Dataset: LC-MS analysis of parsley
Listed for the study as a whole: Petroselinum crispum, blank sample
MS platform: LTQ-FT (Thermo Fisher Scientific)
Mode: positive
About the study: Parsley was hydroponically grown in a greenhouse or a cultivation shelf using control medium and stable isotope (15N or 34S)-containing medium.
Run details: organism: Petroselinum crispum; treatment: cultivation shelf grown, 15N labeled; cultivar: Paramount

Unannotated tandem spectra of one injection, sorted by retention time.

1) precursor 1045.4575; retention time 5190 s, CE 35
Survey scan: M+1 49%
<pre>
405.2698, 12
477.4671, 9
605.3818, 59
606.4466, 11
623.3304, 18
735.4366, 19
753.3222, 57
754.4862, 8
879.4800, 27
897.4382, 66
898.5190, 15
915.3459, 25
1027.5918, 100
1028.7620, 18
</pre>

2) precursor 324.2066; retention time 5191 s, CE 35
<pre>
212.1933, 4
268.1652, 100
</pre>

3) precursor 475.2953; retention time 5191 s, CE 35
<pre>
363.2767, 34
411.0324, 2
419.1781, 100
431.4435, 2
457.2544, 10
</pre>

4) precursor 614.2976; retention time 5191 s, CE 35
<pre>
352.0449, 20
483.3253, 28
497.1103, 19
541.3885, 28
545.5930, 21
547.7991, 15
557.1420, 16
567.5891, 49
568.3913, 17
569.6738, 27
577.4094, 16
595.3792, 100
596.2789, 56
597.1966, 47
</pre>

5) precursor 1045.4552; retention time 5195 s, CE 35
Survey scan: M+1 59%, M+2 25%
<pre>
405.3102, 16
604.4738, 28
605.4250, 62
623.4039, 19
735.5705, 16
752.5582, 27
753.5125, 33
878.7021, 14
879.5500, 28
896.6389, 24
897.4899, 59
915.4452, 24
1026.5071, 46
1027.5989, 100
</pre>

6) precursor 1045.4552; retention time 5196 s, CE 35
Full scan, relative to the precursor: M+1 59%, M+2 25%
<pre>
405.4023, 13
477.3006, 11
605.3501, 65
623.3712, 16
735.4260, 18
753.4049, 46
879.5229, 27
897.4412, 59
898.5505, 6
915.4486, 25
983.7000, 7
1009.5153, 7
1027.5138, 100
1028.6658, 13
</pre>

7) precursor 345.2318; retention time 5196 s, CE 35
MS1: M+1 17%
<pre>
173.1127, 14
187.0931, 33
201.1357, 15
207.0881, 24
229.1164, 10
235.1769, 13
245.1360, 41
246.1319, 11
247.2323, 19
273.2161, 14
285.1852, 100
299.2543, 9
309.3381, 16
327.3002, 51
</pre>

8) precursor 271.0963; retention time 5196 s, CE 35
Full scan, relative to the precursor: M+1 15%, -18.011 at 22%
<pre>
202.9870, 100
</pre>

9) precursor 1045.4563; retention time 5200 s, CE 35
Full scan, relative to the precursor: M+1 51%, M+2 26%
<pre>
405.4148, 13
477.4252, 11
604.6887, 29
605.5558, 58
623.4469, 14
735.5203, 16
752.4729, 27
753.3964, 41
879.5347, 27
896.4707, 18
897.4622, 67
915.3751, 21
1026.5518, 48
1027.5577, 100
</pre>

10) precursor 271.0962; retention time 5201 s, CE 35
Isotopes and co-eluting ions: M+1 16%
<pre>
202.9924, 100
</pre>

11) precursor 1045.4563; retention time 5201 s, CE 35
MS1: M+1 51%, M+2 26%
<pre>
405.2133, 12
477.3129, 11
605.4240, 58
623.3447, 17
735.3229, 17
753.3251, 46
879.5231, 24
896.9023, 5
897.5193, 51
898.5405, 8
915.3715, 22
1009.5024, 6
1027.4785, 100
1028.6719, 12
</pre>

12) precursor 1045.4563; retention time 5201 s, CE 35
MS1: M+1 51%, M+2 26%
<pre>
605.3942, 26
606.4184, 31
736.4752, 11
752.9056, 9
753.5140, 14
754.4216, 31
880.4231, 24
897.6569, 10
898.5187, 53
899.5299, 11
916.4172, 25
1010.6067, 10
1028.4993, 100
1029.5717, 15
</pre>

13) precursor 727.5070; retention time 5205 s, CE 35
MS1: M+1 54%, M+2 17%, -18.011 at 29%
<pre>
501.3815, 15
571.5007, 13
573.5081, 14
581.6056, 15
583.6283, 22
585.6057, 15
599.5049, 67
601.6767, 26
629.6780, 13
671.0256, 12
671.7283, 58
681.6844, 19
699.6137, 44
709.6989, 100
</pre>

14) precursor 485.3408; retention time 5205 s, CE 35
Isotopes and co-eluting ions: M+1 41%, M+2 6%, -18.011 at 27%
<pre>
243.1893, 14
259.2694, 14
341.4011, 19
343.2751, 39
357.3078, 29
358.7245, 14
359.3860, 30
373.3220, 18
386.3960, 19
387.3524, 30
401.4810, 22
429.4467, 18
457.4876, 51
467.3915, 100
</pre>

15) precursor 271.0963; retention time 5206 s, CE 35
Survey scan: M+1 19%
<pre>
202.9998, 100
</pre>

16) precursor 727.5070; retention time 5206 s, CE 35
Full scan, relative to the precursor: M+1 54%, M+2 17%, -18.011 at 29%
<pre>
573.5723, 16
581.4103, 15
583.5825, 15
585.5709, 17
599.5582, 59
600.5721, 25
601.5563, 29
628.6835, 14
671.6564, 40
672.6860, 19
699.6898, 47
700.7409, 18
709.6506, 100
710.6548, 46
</pre>

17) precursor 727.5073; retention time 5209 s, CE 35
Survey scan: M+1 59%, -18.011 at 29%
<pre>
473.4973, 11
543.5854, 12
571.6570, 10
573.5973, 14
581.5279, 12
583.6213, 11
585.6066, 17
599.5509, 64
600.6357, 12
601.6375, 17
671.6378, 45
681.7018, 17
699.6578, 48
709.6351, 100
</pre>

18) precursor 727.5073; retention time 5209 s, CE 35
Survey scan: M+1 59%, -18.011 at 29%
<pre>
573.5490, 15
581.5210, 15
583.5674, 17
585.5901, 17
599.4904, 67
600.5701, 21
601.5469, 25
629.5751, 14
671.5870, 58
672.6012, 16
699.6929, 43
700.6666, 14
709.6485, 100
710.6844, 30
</pre>

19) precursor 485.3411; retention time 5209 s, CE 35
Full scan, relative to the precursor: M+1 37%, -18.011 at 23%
<pre>
259.1875, 15
331.3961, 16
341.2932, 22
343.3271, 41
345.3374, 17
357.3188, 30
369.3837, 19
373.4431, 18
386.3756, 15
387.3349, 41
401.3292, 18
429.4218, 25
457.4998, 68
467.4470, 100
</pre>

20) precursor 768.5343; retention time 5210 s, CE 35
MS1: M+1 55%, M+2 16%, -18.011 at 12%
<pre>
584.5561, 14
586.6164, 13
614.5889, 21
626.5438, 13
640.5870, 100
641.5988, 13
642.6708, 20
670.7224, 14
712.6537, 71
722.8019, 14
727.6194, 15
738.5701, 15
740.7373, 50
750.6732, 98
</pre>

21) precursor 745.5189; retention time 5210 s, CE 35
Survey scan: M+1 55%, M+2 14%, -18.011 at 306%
<pre>
449.4312, 41
450.4348, 52
467.4006, 24
468.4272, 46
599.6917, 14
601.6566, 15
617.4672, 25
647.7434, 11
699.8085, 12
701.7267, 13
709.7414, 13
717.6679, 11
726.6845, 20
727.7619, 100
</pre>

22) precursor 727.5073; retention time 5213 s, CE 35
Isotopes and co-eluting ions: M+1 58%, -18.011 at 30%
<pre>
503.5057, 13
573.5539, 14
581.6011, 15
583.6462, 20
585.5318, 17
599.4716, 70
600.4660, 11
601.5262, 27
615.7114, 13
628.5056, 11
671.6060, 58
681.6642, 12
699.6442, 40
709.5729, 100
</pre>

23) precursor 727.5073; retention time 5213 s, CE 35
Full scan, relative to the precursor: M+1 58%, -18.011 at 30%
<pre>
543.5427, 13
573.4749, 16
583.5944, 14
585.5790, 19
599.5675, 63
600.5037, 23
601.4970, 27
671.5618, 62
672.6729, 14
681.5728, 14
699.6756, 39
700.7077, 16
709.6396, 100
710.6440, 31
</pre>

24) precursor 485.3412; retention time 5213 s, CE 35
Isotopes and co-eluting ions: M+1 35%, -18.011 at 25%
<pre>
229.1179, 14
331.3256, 15
341.3156, 20
343.3043, 38
357.2526, 31
359.4413, 33
369.2989, 17
373.3253, 16
386.3483, 18
387.4147, 32
401.3690, 19
429.3968, 25
457.4401, 54
467.4284, 100
</pre>

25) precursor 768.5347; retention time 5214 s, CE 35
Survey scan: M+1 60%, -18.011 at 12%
<pre>
612.6270, 13
614.5873, 18
622.7106, 11
626.5649, 12
640.5433, 100
642.6401, 23
669.4821, 11
709.5830, 12
712.6534, 65
722.6857, 13
726.7124, 16
738.9064, 10
740.7805, 52
750.6289, 80
</pre>

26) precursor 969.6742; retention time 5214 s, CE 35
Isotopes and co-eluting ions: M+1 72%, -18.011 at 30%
<pre>
785.7742, 10
813.7897, 11
815.7668, 19
823.5961, 13
841.7078, 65
843.6740, 14
857.8524, 9
870.4431, 10
913.7003, 62
923.8470, 19
933.8094, 9
941.2704, 10
941.9417, 35
951.7575, 100
</pre>

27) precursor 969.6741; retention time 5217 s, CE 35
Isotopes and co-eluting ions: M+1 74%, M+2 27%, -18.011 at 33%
<pre>
785.7049, 14
797.8256, 10
823.6804, 11
825.7960, 15
827.7496, 12
841.6851, 76
843.7375, 20
857.7814, 13
895.7106, 18
913.7830, 60
923.8416, 12
933.8814, 12
941.8589, 35
951.7914, 100
</pre>

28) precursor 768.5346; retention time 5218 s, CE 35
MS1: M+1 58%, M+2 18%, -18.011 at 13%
<pre>
584.5490, 13
612.6639, 15
614.5584, 14
626.7535, 12
640.5381, 100
642.6876, 30
669.5408, 12
686.6822, 12
709.6562, 12
712.6202, 92
722.6942, 12
726.8570, 13
740.6960, 46
750.6334, 82
</pre>

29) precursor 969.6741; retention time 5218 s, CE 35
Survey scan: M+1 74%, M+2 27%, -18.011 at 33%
<pre>
713.6829, 12
785.4684, 13
815.6575, 12
823.6899, 14
841.6217, 79
842.6966, 20
843.8117, 14
913.1964, 12
913.7984, 55
914.7653, 15
923.8234, 16
941.6465, 28
951.7556, 100
952.7985, 32
</pre>

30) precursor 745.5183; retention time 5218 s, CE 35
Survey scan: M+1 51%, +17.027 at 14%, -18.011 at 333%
<pre>
449.3236, 40
450.4721, 25
468.4866, 26
501.5480, 21
603.6164, 31
617.6313, 45
619.7447, 18
689.7588, 19
696.2083, 28
709.6146, 39
716.8672, 25
717.7906, 21
726.8713, 47
727.6287, 100
</pre>

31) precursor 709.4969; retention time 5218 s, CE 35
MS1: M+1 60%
<pre>
469.4302, 23
511.5928, 19
555.5135, 22
567.3851, 33
581.5562, 92
582.5196, 22
583.5528, 57
597.6350, 32
610.4965, 33
611.5734, 49
625.6620, 20
653.5767, 71
681.6882, 100
691.6321, 92
</pre>

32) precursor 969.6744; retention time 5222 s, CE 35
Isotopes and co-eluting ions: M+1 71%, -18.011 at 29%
<pre>
697.6455, 9
813.6802, 12
823.7155, 18
825.8154, 15
827.5959, 11
841.7117, 59
843.7278, 19
857.7878, 9
895.7759, 10
913.7764, 64
924.0200, 8
933.8011, 10
941.9443, 27
951.7914, 100
</pre>

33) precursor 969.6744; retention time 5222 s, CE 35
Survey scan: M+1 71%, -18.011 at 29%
<pre>
815.7655, 13
823.6169, 19
841.6833, 73
842.7805, 22
843.6957, 19
895.8098, 16
913.7842, 64
914.7949, 20
923.8961, 16
933.8177, 13
941.8159, 26
942.9960, 12
951.7964, 100
952.8134, 33
</pre>

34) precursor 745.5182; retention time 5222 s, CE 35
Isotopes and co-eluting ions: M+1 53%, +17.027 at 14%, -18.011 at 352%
<pre>
449.2936, 14
450.4351, 29
468.5214, 15
599.6956, 14
603.5759, 19
617.7012, 45
689.5104, 15
696.3088, 14
697.3013, 16
698.1714, 17
717.4574, 33
720.1222, 19
721.2863, 19
727.5942, 100
</pre>

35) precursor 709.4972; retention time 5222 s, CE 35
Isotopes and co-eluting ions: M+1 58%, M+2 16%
<pre>
483.4442, 22
511.4502, 24
555.5088, 38
567.5310, 41
569.4914, 21
581.4501, 85
583.6036, 56
597.5271, 38
610.5317, 50
611.4701, 41
625.7051, 21
653.6260, 67
681.6625, 100
691.6680, 94
</pre>

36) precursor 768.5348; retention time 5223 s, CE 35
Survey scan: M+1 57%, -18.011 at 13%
<pre>
614.5671, 26
626.5911, 20
639.9847, 19
640.5991, 100
641.5330, 58
642.5951, 30
712.5862, 90
713.6839, 41
726.6804, 18
727.7027, 24
740.7335, 54
741.7159, 34
750.6646, 99
751.6740, 58
</pre>

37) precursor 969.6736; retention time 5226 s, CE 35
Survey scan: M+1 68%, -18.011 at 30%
<pre>
813.8234, 13
815.7449, 17
823.7679, 15
825.7955, 12
841.6757, 72
842.7394, 23
843.7233, 19
895.7622, 13
913.7458, 66
914.8386, 17
941.8538, 30
942.9729, 18
951.7927, 100
952.8641, 32
</pre>

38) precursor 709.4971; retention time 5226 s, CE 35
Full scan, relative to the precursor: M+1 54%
<pre>
483.4144, 27
553.5084, 21
555.4746, 34
567.5333, 38
569.4876, 25
581.5499, 90
582.6304, 34
583.5662, 66
597.6257, 32
610.5581, 44
611.5024, 51
653.6068, 71
681.6370, 100
691.6457, 98
</pre>

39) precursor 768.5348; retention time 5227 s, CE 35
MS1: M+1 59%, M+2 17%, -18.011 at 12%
<pre>
612.5770, 15
614.5966, 17
626.5782, 15
640.5129, 100
641.5222, 42
642.5580, 25
712.7387, 66
713.6962, 37
726.7476, 18
727.7005, 16
740.7321, 45
741.7184, 24
750.6760, 78
751.6337, 50
</pre>

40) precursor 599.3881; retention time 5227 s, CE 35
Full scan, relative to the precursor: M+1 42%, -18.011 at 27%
<pre>
445.3911, 17
455.3640, 13
457.3773, 21
459.3283, 16
471.4687, 47
473.4953, 31
487.3835, 15
499.2955, 13
500.3945, 30
501.4458, 30
515.4297, 16
543.5219, 37
571.6003, 68
581.4886, 100
</pre>

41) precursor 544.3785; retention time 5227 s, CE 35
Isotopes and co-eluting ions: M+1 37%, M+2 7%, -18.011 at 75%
<pre>
402.3378, 13
416.3508, 43
417.3564, 16
418.3371, 14
430.3687, 13
431.4084, 13
444.3885, 19
445.4278, 33
459.3976, 16
498.4227, 28
515.5042, 16
516.6051, 23
525.6794, 15
526.4990, 100
</pre>

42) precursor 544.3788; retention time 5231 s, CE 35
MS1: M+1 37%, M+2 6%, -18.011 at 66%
<pre>
398.4516, 12
400.3278, 13
416.3810, 41
418.4453, 13
434.4599, 12
444.3772, 17
445.3857, 30
446.4034, 13
459.4621, 12
488.5722, 11
515.5013, 15
516.5514, 26
525.4232, 17
526.5927, 100
</pre>

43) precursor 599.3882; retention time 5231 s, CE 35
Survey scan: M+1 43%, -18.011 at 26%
<pre>
445.3898, 22
455.4310, 16
457.4113, 28
459.4124, 17
471.3865, 39
472.4147, 20
473.4042, 42
487.4410, 18
500.4638, 23
501.4640, 28
543.5388, 33
553.5341, 15
571.5445, 80
581.5002, 100
</pre>

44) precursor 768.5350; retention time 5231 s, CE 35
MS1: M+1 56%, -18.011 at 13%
<pre>
614.5927, 20
622.5412, 14
626.6706, 16
640.5618, 100
641.5499, 52
642.5845, 22
712.5770, 73
713.6611, 35
726.6568, 15
727.6985, 18
740.7571, 47
741.6932, 25
750.6385, 84
751.6520, 43
</pre>

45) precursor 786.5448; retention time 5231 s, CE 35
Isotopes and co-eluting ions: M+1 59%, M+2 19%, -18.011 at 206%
<pre>
602.6755, 7
640.5327, 20
642.6575, 8
658.5826, 38
660.7326, 9
672.8126, 9
687.5511, 7
730.5771, 28
740.8336, 8
742.6880, 7
750.8712, 15
757.7911, 7
758.7708, 26
768.7001, 100
</pre>

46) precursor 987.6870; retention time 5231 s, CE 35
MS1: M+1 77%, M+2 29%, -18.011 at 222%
<pre>
515.6573, 9
659.5273, 8
711.5166, 9
715.6303, 10
823.8303, 8
841.7191, 21
859.7565, 32
861.5833, 10
913.9607, 12
931.7966, 27
941.7031, 10
951.8707, 20
960.0636, 12
969.7762, 100
</pre>

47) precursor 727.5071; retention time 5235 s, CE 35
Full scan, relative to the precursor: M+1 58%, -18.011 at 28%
<pre>
545.5400, 11
571.5301, 14
573.5399, 12
583.4973, 16
585.5514, 14
599.5240, 72
601.5096, 28
615.6236, 11
629.5623, 17
671.0994, 20
671.7025, 48
681.7535, 16
699.7256, 47
709.6534, 100
</pre>

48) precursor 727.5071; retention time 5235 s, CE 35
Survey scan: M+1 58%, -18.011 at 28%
<pre>
573.5611, 17
583.5593, 15
585.4905, 15
599.5158, 66
600.5093, 20
601.5873, 26
671.5712, 59
672.6246, 14
681.7050, 13
699.1137, 12
699.7210, 30
700.6866, 15
709.6481, 100
710.6403, 37
</pre>

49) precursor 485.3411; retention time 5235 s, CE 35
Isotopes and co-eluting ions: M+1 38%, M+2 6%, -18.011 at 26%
<pre>
259.1604, 15
331.2732, 18
341.3608, 14
343.2504, 37
357.3627, 31
359.3286, 39
369.3584, 17
373.2999, 14
386.3450, 15
387.3571, 34
401.4457, 17
429.4544, 17
457.5405, 53
467.4996, 100
</pre>

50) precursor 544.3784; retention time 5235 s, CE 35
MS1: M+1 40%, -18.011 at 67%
<pre>
398.3895, 8
416.3048, 32
417.3744, 10
418.3995, 9
431.4218, 7
434.5173, 7
444.3931, 12
445.4637, 22
446.4598, 11
459.3914, 13
498.4905, 23
515.5466, 10
516.5198, 19
526.4131, 100
</pre>

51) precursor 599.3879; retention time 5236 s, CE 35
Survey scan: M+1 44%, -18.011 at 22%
<pre>
445.3828, 15
457.4380, 21
459.3930, 13
471.3782, 39
473.4698, 30
486.3901, 12
487.3629, 22
500.4620, 28
501.4105, 29
515.4608, 18
543.5309, 29
553.4401, 14
571.5746, 61
581.4942, 100
</pre>

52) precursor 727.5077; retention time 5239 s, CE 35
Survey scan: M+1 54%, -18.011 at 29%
<pre>
543.5680, 12
571.5770, 13
573.4752, 17
581.4721, 15
583.5854, 13
585.5412, 14
599.5312, 69
601.5029, 23
628.6161, 12
653.5826, 12
671.6508, 46
681.7350, 14
699.6818, 39
709.6393, 100
</pre>

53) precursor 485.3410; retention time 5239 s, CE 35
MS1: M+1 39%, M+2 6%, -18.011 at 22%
<pre>
259.2477, 18
331.3553, 17
341.3146, 19
343.3030, 40
355.3909, 15
357.2746, 28
359.3703, 42
369.3471, 26
386.3396, 19
387.3530, 38
401.4553, 25
429.4702, 22
457.4873, 52
467.4366, 100
</pre>

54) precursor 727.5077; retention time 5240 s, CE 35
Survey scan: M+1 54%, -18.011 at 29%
<pre>
573.5099, 14
583.5803, 19
585.5977, 16
599.5333, 56
600.5776, 20
601.5316, 27
629.5532, 16
671.6365, 49
672.6699, 15
681.6982, 13
699.6769, 44
700.7248, 15
709.6094, 100
710.6332, 34
</pre>

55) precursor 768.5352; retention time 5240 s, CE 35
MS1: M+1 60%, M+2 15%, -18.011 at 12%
<pre>
542.4980, 12
614.7031, 18
622.5205, 13
624.5593, 11
626.5837, 16
640.5467, 100
642.6203, 16
669.5338, 11
712.7450, 57
722.7814, 11
726.7809, 11
740.7565, 42
749.4883, 19
750.7500, 87
</pre>

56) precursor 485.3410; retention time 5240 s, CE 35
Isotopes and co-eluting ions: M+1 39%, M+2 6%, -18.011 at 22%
<pre>
243.1696, 19
331.2728, 18
343.3340, 47
357.2045, 33
359.3376, 48
369.3448, 21
373.3467, 25
387.3230, 58
401.3625, 25
429.4306, 21
457.4770, 62
458.4351, 24
467.4454, 100
468.4367, 44
</pre>

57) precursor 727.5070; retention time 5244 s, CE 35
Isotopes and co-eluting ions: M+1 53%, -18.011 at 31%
<pre>
487.4149, 11
543.4838, 12
569.6779, 10
581.4227, 10
583.5513, 12
585.6342, 14
599.5483, 51
601.5593, 24
615.5583, 12
629.5999, 12
671.5358, 44
681.7383, 15
699.6776, 36
709.5840, 100
</pre>

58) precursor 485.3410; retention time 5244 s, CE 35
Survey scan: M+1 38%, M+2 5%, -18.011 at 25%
<pre>
259.1937, 13
341.2856, 14
343.2128, 36
357.3026, 21
359.4384, 33
369.3308, 18
373.3208, 19
386.3244, 19
387.2768, 32
401.4761, 17
429.5034, 16
439.3784, 12
457.4834, 53
467.4723, 100
</pre>

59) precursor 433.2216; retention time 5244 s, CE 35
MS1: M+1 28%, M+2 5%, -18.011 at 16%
<pre>
189.1239, 10
219.1050, 6
243.2099, 7
295.2269, 6
323.2230, 14
327.1900, 9
337.2242, 6
355.1745, 100
365.3302, 6
369.2198, 5
373.2585, 17
383.3262, 12
397.1360, 19
415.1039, 64
</pre>

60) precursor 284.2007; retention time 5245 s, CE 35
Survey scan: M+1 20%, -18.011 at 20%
<pre>
130.0140, 21
156.0869, 32
157.0471, 100
158.0289, 7
168.0410, 5
185.1175, 4
186.1819, 11
198.0706, 3
198.9980, 5
200.1522, 11
242.2503, 5
254.2044, 5
256.2802, 35
266.1328, 8
</pre>

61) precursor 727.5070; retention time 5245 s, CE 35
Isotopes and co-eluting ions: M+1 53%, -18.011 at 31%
<pre>
573.5768, 16
585.6215, 18
599.4902, 65
600.5195, 32
601.5070, 28
628.3106, 17
629.5432, 18
671.6704, 42
672.6877, 25
681.8007, 15
699.6975, 47
700.7901, 21
709.6590, 100
710.6443, 55
</pre>

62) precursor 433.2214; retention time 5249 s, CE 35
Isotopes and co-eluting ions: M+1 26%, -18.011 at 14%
<pre>
189.1216, 10
219.1849, 7
295.2186, 7
323.3307, 10
327.3376, 9
337.3388, 10
355.2239, 100
365.2679, 7
369.3283, 6
373.2285, 13
383.2839, 15
397.3042, 17
414.4444, 6
415.1781, 62
</pre>

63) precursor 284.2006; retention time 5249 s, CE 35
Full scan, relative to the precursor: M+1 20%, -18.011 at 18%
<pre>
129.9314, 23
156.0237, 30
157.0485, 100
158.1154, 10
168.0276, 5
172.0602, 5
186.1133, 9
198.1664, 4
199.1332, 8
200.1915, 12
242.2538, 6
254.1960, 6
256.2314, 38
266.2335, 7
</pre>

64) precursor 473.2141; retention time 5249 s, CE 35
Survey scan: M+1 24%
<pre>
337.1969, 2
353.2892, 7
383.2734, 13
413.2903, 59
455.2733, 100
</pre>

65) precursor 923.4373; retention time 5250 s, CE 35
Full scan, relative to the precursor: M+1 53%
<pre>
473.4185, 100
533.3740, 26
539.3539, 20
625.2398, 54
669.0737, 20
723.9182, 29
765.5488, 18
792.4590, 27
804.2958, 36
818.2560, 23
861.7764, 23
894.9514, 15
904.7056, 98
905.6104, 56
</pre>

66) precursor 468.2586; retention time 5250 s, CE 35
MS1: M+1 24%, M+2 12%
<pre>
271.2564, 36
325.2494, 29
341.2730, 55
355.3170, 45
368.2730, 37
369.3058, 100
370.3491, 28
383.4176, 70
397.4038, 31
425.4403, 28
433.1212, 41
439.5034, 59
449.4283, 83
450.4924, 48
</pre>

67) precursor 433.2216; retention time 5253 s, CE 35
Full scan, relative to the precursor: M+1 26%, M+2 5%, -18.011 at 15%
<pre>
189.0185, 11
219.0523, 7
295.2338, 9
323.1729, 13
327.3166, 10
337.2549, 11
354.6693, 16
355.2807, 100
365.1676, 8
369.1553, 7
373.1683, 15
383.2501, 15
397.1729, 20
415.0910, 74
</pre>

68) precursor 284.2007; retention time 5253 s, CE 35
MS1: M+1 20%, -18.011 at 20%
<pre>
130.0285, 23
156.1173, 35
157.0805, 100
158.0921, 11
168.1139, 7
172.1337, 4
185.1328, 6
186.0991, 11
199.1128, 8
200.1673, 11
242.2773, 6
254.1853, 7
256.2073, 44
266.2253, 7
</pre>

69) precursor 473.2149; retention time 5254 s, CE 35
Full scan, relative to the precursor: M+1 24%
<pre>
337.3423, 2
353.2504, 9
383.3484, 13
413.3527, 61
454.2963, 3
455.3248, 100
</pre>

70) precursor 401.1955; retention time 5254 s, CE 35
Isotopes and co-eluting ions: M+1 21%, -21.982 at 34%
<pre>
141.0245, 38
155.1018, 54
169.1201, 35
229.1396, 35
243.2180, 38
283.3026, 36
303.1729, 46
313.3301, 75
317.1108, 55
331.2501, 31
339.2211, 46
341.1334, 65
355.3210, 44
383.2176, 100
</pre>

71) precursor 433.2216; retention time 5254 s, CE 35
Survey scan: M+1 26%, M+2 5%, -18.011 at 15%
<pre>
323.1700, 10
327.2903, 11
337.2826, 14
345.2341, 9
355.1639, 100
356.1936, 41
373.3963, 24
374.4246, 9
383.2558, 20
384.2735, 10
387.3544, 9
397.2102, 22
415.2639, 60
416.2668, 32
</pre>

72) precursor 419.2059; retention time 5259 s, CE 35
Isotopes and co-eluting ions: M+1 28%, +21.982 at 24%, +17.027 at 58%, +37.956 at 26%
<pre>
151.0828, 11
168.9931, 7
231.0996, 19
255.0705, 3
323.2725, 2
363.1723, 6
391.3773, 3
401.3141, 100
409.4278, 2
</pre>

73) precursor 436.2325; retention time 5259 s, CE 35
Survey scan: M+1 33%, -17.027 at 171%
<pre>
401.3718, 32
417.3233, 10
418.4473, 24
419.0612, 100
</pre>

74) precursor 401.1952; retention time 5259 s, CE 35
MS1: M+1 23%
<pre>
141.0096, 46
155.0571, 77
169.0797, 47
211.1776, 43
229.0273, 42
243.1581, 52
283.1561, 44
303.1373, 45
313.2312, 100
317.1564, 67
331.1358, 50
339.2090, 42
355.2704, 49
383.1759, 96
</pre>

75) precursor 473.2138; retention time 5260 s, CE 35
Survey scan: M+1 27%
<pre>
227.2078, 2
353.2571, 8
383.3290, 11
399.4324, 2
413.3004, 55
441.4657, 3
455.2942, 100
</pre>

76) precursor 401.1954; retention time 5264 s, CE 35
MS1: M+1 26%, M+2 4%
<pre>
141.0460, 43
155.1314, 77
169.1198, 48
211.1053, 40
215.0402, 41
229.1825, 50
243.0441, 55
283.2173, 49
303.1877, 45
313.2227, 90
317.0619, 65
339.2913, 43
355.2590, 63
383.1709, 100
</pre>

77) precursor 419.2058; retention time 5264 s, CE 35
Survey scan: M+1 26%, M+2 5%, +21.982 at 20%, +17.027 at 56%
<pre>
151.0053, 12
168.9683, 6
189.1390, 2
231.0415, 22
255.0606, 3
363.2226, 3
401.2516, 100
</pre>

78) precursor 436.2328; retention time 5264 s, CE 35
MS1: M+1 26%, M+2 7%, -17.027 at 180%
<pre>
401.2613, 26
417.4372, 5
418.9863, 100
</pre>

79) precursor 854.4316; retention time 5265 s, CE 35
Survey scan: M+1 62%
<pre>
313.3036, 29
455.8782, 43
523.8102, 34
574.2591, 28
635.6996, 47
649.6772, 34
692.6716, 32
723.5546, 53
725.7881, 44
781.5009, 31
799.6883, 27
835.7076, 100
836.5097, 31
837.3842, 26
</pre>

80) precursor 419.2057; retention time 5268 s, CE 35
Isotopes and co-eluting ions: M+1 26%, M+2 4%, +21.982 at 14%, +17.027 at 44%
<pre>
150.9743, 13
168.9757, 7
189.1699, 2
207.1605, 3
230.9979, 22
255.1751, 4
401.2295, 100
</pre>

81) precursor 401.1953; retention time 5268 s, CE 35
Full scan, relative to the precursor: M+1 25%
<pre>
141.0047, 50
155.0309, 87
169.0135, 60
211.1097, 42
229.1174, 42
243.1655, 56
283.2319, 53
303.1365, 53
313.2333, 100
317.1890, 74
331.1920, 47
339.1828, 50
355.2841, 50
383.1762, 100
</pre>

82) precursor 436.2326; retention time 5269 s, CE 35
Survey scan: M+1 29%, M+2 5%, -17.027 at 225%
<pre>
401.3122, 25
417.4528, 5
418.9684, 100
</pre>

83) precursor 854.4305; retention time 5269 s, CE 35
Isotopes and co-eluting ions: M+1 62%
<pre>
435.5068, 18
539.5277, 27
545.4636, 15
561.7139, 17
624.7481, 14
723.8564, 15
724.7252, 21
735.8403, 26
755.6523, 21
765.8840, 21
818.0369, 20
834.6889, 14
835.6097, 100
836.4759, 55
</pre>

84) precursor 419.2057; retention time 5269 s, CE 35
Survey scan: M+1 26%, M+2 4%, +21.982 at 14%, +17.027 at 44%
<pre>
151.1025, 77
152.0188, 5
169.0023, 30
189.1839, 12
229.2351, 7
231.0440, 100
255.0441, 34
301.2650, 7
307.2808, 9
321.3199, 8
323.2340, 12
391.4169, 8
401.2912, 59
402.4285, 11
</pre>

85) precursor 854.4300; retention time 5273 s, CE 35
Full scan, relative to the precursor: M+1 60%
<pre>
365.3180, 35
392.4365, 37
657.4216, 48
684.3652, 36
708.8655, 43
724.3160, 79
780.8809, 45
781.6306, 100
794.7275, 57
803.9597, 64
808.4321, 72
823.1431, 35
835.6035, 90
836.5228, 66
</pre>

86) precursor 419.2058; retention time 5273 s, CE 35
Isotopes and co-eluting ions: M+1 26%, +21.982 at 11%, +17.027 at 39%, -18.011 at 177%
<pre>
150.9874, 66
169.0544, 27
189.1911, 9
207.2030, 17
230.9953, 100
255.1088, 36
281.0448, 7
307.2520, 9
323.2391, 8
345.2814, 7
359.3144, 7
391.3687, 7
401.2622, 58
402.2841, 5
</pre>

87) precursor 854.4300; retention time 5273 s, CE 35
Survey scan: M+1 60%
<pre>
545.4488, 57
625.6299, 19
667.3928, 19
693.6498, 81
702.8640, 16
707.4756, 63
725.5003, 59
765.0372, 17
779.6293, 77
787.7346, 19
810.5638, 15
811.9700, 17
836.3798, 16
837.4907, 100
</pre>

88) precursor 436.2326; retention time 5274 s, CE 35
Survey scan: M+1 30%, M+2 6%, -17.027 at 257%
<pre>
243.0784, 4
268.9978, 14
377.4476, 2
391.2804, 3
401.3221, 15
402.3952, 2
405.2500, 3
418.9877, 100
419.9813, 11
</pre>

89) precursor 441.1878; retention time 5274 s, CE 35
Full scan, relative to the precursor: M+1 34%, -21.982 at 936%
<pre>
199.0542, 28
303.1805, 24
352.8081, 4
355.2773, 5
379.2323, 10
381.2320, 56
395.3413, 10
397.4044, 7
401.6616, 5
405.4124, 5
412.4728, 4
422.2657, 10
423.2655, 100
424.3057, 6
</pre>

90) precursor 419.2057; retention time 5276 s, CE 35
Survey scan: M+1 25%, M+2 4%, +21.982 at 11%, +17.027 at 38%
<pre>
150.9830, 63
169.0379, 40
189.1704, 13
207.2133, 16
231.0244, 100
255.0610, 31
261.0738, 6
307.1854, 8
321.1707, 7
323.2588, 8
359.2800, 7
391.2837, 8
401.2420, 45
402.2465, 7
</pre>

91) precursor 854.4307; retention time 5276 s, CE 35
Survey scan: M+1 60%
<pre>
469.3038, 26
545.0189, 45
545.7272, 18
675.3913, 19
693.6960, 44
707.5515, 100
724.5294, 47
725.4645, 95
779.4372, 83
794.8951, 21
795.7408, 21
809.5016, 21
811.4339, 20
837.5566, 48
</pre>
